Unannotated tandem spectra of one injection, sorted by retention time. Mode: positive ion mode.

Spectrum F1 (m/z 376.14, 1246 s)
62.066, int 5
70.066, int 7
87.918, int 5
238.152, int 6
243.088, int 23
256.095, int 100
257.104, int 21
339.148, int 6
376.139, int 58

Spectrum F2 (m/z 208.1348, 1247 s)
84.960, int 3
136.076, int 4
138.091, int 100
162.091, int 4
162.128, int 7
190.123, int 50
208.133, int 36

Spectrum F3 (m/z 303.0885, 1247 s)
68.998, int 3
111.008, int 64
175.076, int 100
199.076, int 6
203.034, int 3
209.203, int 4
215.071, int 15
243.066, int 6
267.066, int 18
285.076, int 7
303.087, int 4

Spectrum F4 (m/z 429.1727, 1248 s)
69.035, int 16
70.066, int 40
72.082, int 4
86.098, int 4
112.076, int 80
118.032, int 5
121.065, int 17
126.091, int 4
148.043, int 7
180.102, int 30
189.091, int 92
206.118, int 49
214.907, int 3
219.084, int 6
248.128, int 100
248.153, int 5
270.888, int 4
305.132, int 5
378.256, int 4

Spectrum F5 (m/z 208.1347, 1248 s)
84.961, int 3
136.076, int 4
138.091, int 100
162.128, int 6
190.123, int 51
208.133, int 33

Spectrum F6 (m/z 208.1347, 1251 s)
84.961, int 3
136.076, int 3
138.091, int 100
162.128, int 7
190.123, int 48
208.133, int 31

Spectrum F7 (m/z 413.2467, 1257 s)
70.066, int 12
255.835, int 6
270.161, int 11
413.243, int 100

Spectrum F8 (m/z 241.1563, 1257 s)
82.066, int 35
86.097, int 10
100.076, int 8
127.087, int 3
167.154, int 6
195.149, int 100
223.144, int 11
241.155, int 12

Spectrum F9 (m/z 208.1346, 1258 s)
138.091, int 100
162.127, int 7
190.123, int 49
208.133, int 31

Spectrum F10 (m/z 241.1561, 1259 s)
82.066, int 33
84.082, int 9
86.097, int 10
100.076, int 9
195.149, int 100
223.144, int 13
241.156, int 13

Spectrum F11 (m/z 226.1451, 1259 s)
138.091, int 100
190.123, int 49
208.133, int 43
226.144, int 10

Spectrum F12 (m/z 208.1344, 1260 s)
84.961, int 5
136.076, int 3
138.091, int 100
162.128, int 6
190.123, int 50
208.133, int 32

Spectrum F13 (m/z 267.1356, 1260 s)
134.097, int 100
161.107, int 28
162.091, int 65
197.129, int 36
220.907, int 4
225.123, int 11
239.139, int 28

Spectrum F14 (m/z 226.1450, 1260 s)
138.091, int 100
190.123, int 46
208.133, int 41
226.144, int 12

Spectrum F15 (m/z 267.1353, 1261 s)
134.097, int 100
161.107, int 28
162.091, int 55
179.118, int 4
197.129, int 40
220.907, int 7
225.124, int 9
239.139, int 28

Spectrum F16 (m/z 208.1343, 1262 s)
84.961, int 5
138.091, int 100
162.128, int 6
190.123, int 53
208.133, int 33

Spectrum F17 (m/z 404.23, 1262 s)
50.914, int 4
62.047, int 5
70.066, int 8
114.055, int 100
115.986, int 5
184.098, int 9
230.102, int 63
248.113, int 11
325.854, int 5
358.923, int 6
386.217, int 69

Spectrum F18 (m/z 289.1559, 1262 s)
112.113, int 3
115.120, int 3
144.103, int 23
156.102, int 5
158.061, int 19
158.807, int 4
160.076, int 5
168.993, int 3
175.088, int 6
195.078, int 8
196.081, int 14
201.100, int 6
243.149, int 72
289.156, int 100

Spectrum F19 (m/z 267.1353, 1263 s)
134.097, int 100
161.107, int 25
162.091, int 56
197.128, int 40
220.906, int 6
225.124, int 8
239.139, int 29

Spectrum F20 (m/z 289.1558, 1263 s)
86.097, int 4
112.112, int 4
144.102, int 24
156.102, int 4
158.060, int 22
160.077, int 3
175.087, int 12
195.077, int 5
196.080, int 14
201.100, int 10
243.149, int 74
278.841, int 3
279.922, int 3
289.155, int 100

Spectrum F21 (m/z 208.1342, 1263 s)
84.961, int 7
138.091, int 100
162.127, int 7
190.123, int 51
208.133, int 31

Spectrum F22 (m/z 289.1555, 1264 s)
69.071, int 2
107.977, int 2
130.066, int 2
144.102, int 18
156.102, int 8
158.060, int 16
160.077, int 7
175.088, int 9
195.077, int 4
196.081, int 11
201.101, int 4
204.066, int 4
243.149, int 62
289.156, int 100

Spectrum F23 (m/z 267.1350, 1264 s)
134.097, int 100
161.107, int 30
162.091, int 60
179.118, int 5
197.129, int 42
220.907, int 5
221.128, int 5
225.123, int 7
239.139, int 28

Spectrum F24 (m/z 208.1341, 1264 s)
84.961, int 6
138.091, int 100
162.128, int 7
190.123, int 50
208.133, int 34

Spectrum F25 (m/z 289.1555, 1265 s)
86.097, int 2
130.065, int 2
144.102, int 19
156.102, int 10
158.060, int 17
160.076, int 7
175.087, int 12
195.077, int 7
196.080, int 7
201.099, int 2
204.066, int 3
243.149, int 66
289.155, int 100

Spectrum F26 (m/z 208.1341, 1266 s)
84.960, int 4
138.091, int 100
162.128, int 8
190.123, int 52
208.133, int 32

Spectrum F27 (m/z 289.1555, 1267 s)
112.113, int 3
130.065, int 3
144.102, int 16
156.102, int 11
158.060, int 20
160.076, int 7
175.087, int 8
186.055, int 2
195.077, int 3
196.079, int 3
201.100, int 6
204.066, int 2
243.149, int 73
245.164, int 2
289.155, int 100

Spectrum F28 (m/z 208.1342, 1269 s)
138.091, int 100
143.997, int 3
162.128, int 5
190.123, int 46
208.133, int 30

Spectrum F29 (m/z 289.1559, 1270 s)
130.066, int 6
144.102, int 12
156.102, int 7
158.060, int 18
160.076, int 8
175.087, int 9
204.065, int 3
243.149, int 67
289.154, int 100

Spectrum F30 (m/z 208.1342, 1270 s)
84.961, int 4
136.077, int 4
138.091, int 100
162.129, int 6
190.123, int 53
208.133, int 34

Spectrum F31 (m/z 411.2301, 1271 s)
210.115, int 13
211.123, int 10
223.123, int 9
277.171, int 6
393.217, int 100
411.228, int 35

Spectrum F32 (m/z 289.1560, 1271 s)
100.036, int 2
130.065, int 3
144.102, int 16
156.102, int 3
158.060, int 23
160.075, int 5
175.087, int 10
243.149, int 67
245.165, int 3
252.843, int 2
271.144, int 3
289.155, int 100

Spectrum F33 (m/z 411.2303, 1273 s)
210.115, int 11
211.123, int 9
223.123, int 11
277.172, int 5
375.207, int 3
393.217, int 100
411.228, int 37

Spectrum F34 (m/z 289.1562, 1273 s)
118.024, int 2
144.103, int 13
151.943, int 3
156.102, int 3
158.061, int 20
160.076, int 5
175.087, int 5
186.056, int 3
243.149, int 56
289.154, int 100

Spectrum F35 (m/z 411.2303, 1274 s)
210.115, int 12
211.123, int 8
223.123, int 10
277.171, int 5
375.206, int 3
393.217, int 100
411.228, int 33

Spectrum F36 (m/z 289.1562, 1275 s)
63.997, int 4
144.102, int 7
158.060, int 14
160.076, int 4
175.088, int 6
243.149, int 42
271.145, int 23
289.155, int 100

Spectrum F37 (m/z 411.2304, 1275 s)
210.115, int 14
211.123, int 9
223.123, int 10
277.170, int 5
294.173, int 4
375.207, int 4
393.217, int 100
411.228, int 37

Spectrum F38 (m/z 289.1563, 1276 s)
144.102, int 8
158.060, int 6
243.148, int 45
253.134, int 7
271.144, int 45
289.155, int 100

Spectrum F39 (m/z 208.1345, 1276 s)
84.960, int 7
138.091, int 100
162.128, int 7
190.123, int 51
208.133, int 30

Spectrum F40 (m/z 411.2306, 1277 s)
210.115, int 12
211.123, int 11
223.123, int 11
277.170, int 6
375.206, int 5
393.217, int 100
411.228, int 32

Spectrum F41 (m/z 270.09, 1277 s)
185.071, int 33
213.066, int 100
270.088, int 14

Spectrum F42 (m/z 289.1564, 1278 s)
83.002, int 6
158.061, int 7
167.917, int 6
177.102, int 8
237.908, int 9
243.149, int 28
246.200, int 6
253.134, int 25
271.144, int 100
283.919, int 6
289.154, int 93

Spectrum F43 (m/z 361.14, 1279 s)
66.982, int 4
112.855, int 4
255.113, int 37
273.124, int 100
283.106, int 35
301.119, int 69
309.946, int 4
315.134, int 6
333.145, int 6
343.130, int 9
361.140, int 10

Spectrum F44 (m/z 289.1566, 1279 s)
118.055, int 5
177.103, int 7
243.148, int 15
253.133, int 21
271.144, int 100
289.155, int 76

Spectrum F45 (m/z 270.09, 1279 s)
53.904, int 3
75.965, int 4
185.071, int 40
213.066, int 100
270.087, int 17

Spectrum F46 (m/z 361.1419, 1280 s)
60.981, int 4
227.118, int 6
238.240, int 4
239.942, int 5
255.112, int 37
273.124, int 100
283.109, int 41
287.965, int 5
301.118, int 82
315.132, int 10
333.145, int 10
340.415, int 5
343.130, int 18
361.139, int 11

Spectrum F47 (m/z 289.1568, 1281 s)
53.994, int 4
60.951, int 4
67.918, int 4
94.867, int 4
164.107, int 6
177.103, int 7
243.149, int 17
253.133, int 9
265.887, int 4
271.117, int 8
271.144, int 100
289.155, int 95

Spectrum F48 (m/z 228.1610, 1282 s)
82.066, int 6
138.092, int 8
163.940, int 10
181.951, int 11
192.138, int 18
210.149, int 100
228.159, int 25

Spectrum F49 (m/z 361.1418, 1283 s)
56.029, int 5
187.118, int 5
219.067, int 6
255.114, int 25
273.123, int 100
283.108, int 32
301.118, int 52
315.133, int 9
323.039, int 5
333.145, int 12

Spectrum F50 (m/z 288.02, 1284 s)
213.007, int 39
221.012, int 10
231.018, int 35
265.001, int 66
270.191, int 6
272.024, int 9
283.013, int 100

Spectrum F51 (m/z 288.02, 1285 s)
70.974, int 4
72.082, int 5
200.083, int 6
213.007, int 36
231.018, int 34
240.110, int 7
243.114, int 7
246.991, int 8
265.002, int 67
283.012, int 100

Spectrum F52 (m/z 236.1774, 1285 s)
76.924, int 2
177.139, int 52
192.066, int 10
194.165, int 2
236.176, int 100

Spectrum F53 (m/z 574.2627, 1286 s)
70.066, int 5
445.217, int 32
462.805, int 4
530.269, int 13
574.257, int 100

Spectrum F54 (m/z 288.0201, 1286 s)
73.931, int 4
195.077, int 5
213.008, int 29
221.013, int 11
231.017, int 38
239.024, int 8
246.992, int 7
265.002, int 75
265.100, int 6
283.012, int 100

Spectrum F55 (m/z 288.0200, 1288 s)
56.053, int 4
165.117, int 5
192.232, int 5
194.998, int 4
202.183, int 4
213.007, int 37
221.013, int 24
231.018, int 35
239.023, int 7
246.992, int 6
265.002, int 74
276.909, int 4
283.012, int 100

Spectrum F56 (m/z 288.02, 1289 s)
56.966, int 4
120.926, int 4
190.950, int 4
213.008, int 41
221.012, int 9
231.018, int 26
239.023, int 17
246.991, int 8
265.002, int 75
283.012, int 100

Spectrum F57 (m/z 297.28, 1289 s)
55.055, int 21
69.071, int 95
71.086, int 30
81.071, int 36
83.086, int 70
85.102, int 18
91.059, int 19
93.071, int 24
95.086, int 89
97.102, int 100
107.086, int 27
109.101, int 30
111.117, int 36
121.101, int 67
123.118, int 22
135.117, int 95
149.133, int 75
163.148, int 26
247.243, int 66
265.253, int 38
281.052, int 22
283.030, int 36

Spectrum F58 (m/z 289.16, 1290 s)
60.006, int 6
120.029, int 7
144.103, int 10
158.060, int 36
160.076, int 14
164.107, int 13
175.087, int 9
243.150, int 100
266.006, int 8
271.146, int 61
284.017, int 9

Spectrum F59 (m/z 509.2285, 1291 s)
70.066, int 4
86.097, int 100
120.081, int 4
166.086, int 6
185.056, int 11
203.066, int 12
231.060, int 23

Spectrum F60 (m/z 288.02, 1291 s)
68.993, int 5
79.061, int 6
86.012, int 6
153.868, int 6
213.007, int 46
221.013, int 12
231.018, int 42
239.024, int 24
246.994, int 9
265.001, int 97
283.013, int 100

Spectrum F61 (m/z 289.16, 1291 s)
50.924, int 4
69.961, int 6
104.945, int 5
127.856, int 6
130.065, int 6
144.102, int 22
156.102, int 9
158.060, int 35
175.087, int 7
243.149, int 100
246.719, int 6
271.145, int 29
284.016, int 9

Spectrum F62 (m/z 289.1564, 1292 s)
59.948, int 3
73.962, int 2
86.097, int 5
110.097, int 3
114.136, int 3
132.129, int 3
144.102, int 6
156.102, int 4
158.060, int 21
160.076, int 4
175.087, int 12
193.219, int 3
237.909, int 4
243.149, int 77
264.062, int 3
271.143, int 6
289.155, int 100

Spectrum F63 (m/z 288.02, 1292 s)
213.007, int 31
221.013, int 8
231.018, int 11
265.002, int 55
283.013, int 100

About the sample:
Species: Streptomyces coelicolor
Instrument: Diones UltiMate 3000
Preparation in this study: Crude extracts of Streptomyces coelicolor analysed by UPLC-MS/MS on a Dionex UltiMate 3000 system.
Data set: Streptomyces data August 2019
Accession: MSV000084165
